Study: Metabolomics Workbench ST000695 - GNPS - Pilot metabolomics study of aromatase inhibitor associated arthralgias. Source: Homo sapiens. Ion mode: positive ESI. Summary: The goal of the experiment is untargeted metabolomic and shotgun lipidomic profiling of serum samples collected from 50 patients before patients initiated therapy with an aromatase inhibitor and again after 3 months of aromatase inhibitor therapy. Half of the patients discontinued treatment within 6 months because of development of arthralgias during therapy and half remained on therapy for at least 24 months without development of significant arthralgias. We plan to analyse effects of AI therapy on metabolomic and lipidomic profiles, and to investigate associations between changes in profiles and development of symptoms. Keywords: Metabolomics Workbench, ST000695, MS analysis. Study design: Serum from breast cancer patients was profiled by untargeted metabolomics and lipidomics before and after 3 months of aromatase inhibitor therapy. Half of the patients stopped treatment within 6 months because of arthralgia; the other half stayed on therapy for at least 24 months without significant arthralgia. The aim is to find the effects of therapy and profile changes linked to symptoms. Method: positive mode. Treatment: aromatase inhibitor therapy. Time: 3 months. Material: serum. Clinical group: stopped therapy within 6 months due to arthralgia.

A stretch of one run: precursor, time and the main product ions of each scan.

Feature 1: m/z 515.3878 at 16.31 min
large	239.000; 455.014; 515.383
medium	59.062; 195.036; 217.020; 237.084; 321.247; 437.211; 455.224; 457.110; 498.461
small	100.114; 116.967; 350.988; 355.012; 455.094; 497.292

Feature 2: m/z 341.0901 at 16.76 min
large	259.066
medium	59.064; 152.062; 165.069; 228.096; 280.947; 324.213
small	91.056; 99.010; 104.991; 140.895; 158.993; 215.025; 217.022; 229.044; 247.048; 265.071; 280.967; 281.017; 281.047; 281.066; 304.896

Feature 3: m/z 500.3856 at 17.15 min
large	483.354; 500.379
medium	59.053; 117.092; 483.435
small	175.141; 259.065; 306.131; 374.967; 438.154; 438.175; 440.060; 441.986; 465.284; 483.324

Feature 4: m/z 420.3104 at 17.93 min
large	420.309
medium	59.063; 129.019; 157.012; 185.082; 195.036; 217.037; 268.977; 313.007; 325.042; 361.224; 367.339; 385.338; 403.230; 403.256
small	139.002; 149.026; 259.150; 273.095; 329.157; 329.167; 403.150

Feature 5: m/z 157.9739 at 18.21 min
large	98.982
medium	57.936; 80.975; 98.961; 116.948; 157.975
small	54.990; 56.969; 67.056; 71.953; 96.998; 100.078; 112.082; 113.985; 115.056; 117.023; 126.973; 130.966; 134.960; 140.003; 141.031; 144.952

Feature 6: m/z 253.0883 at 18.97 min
large	59.063; 116.968; 195.036
medium	134.979; 253.091
small	88.938; 114.952; 152.991; 236.171
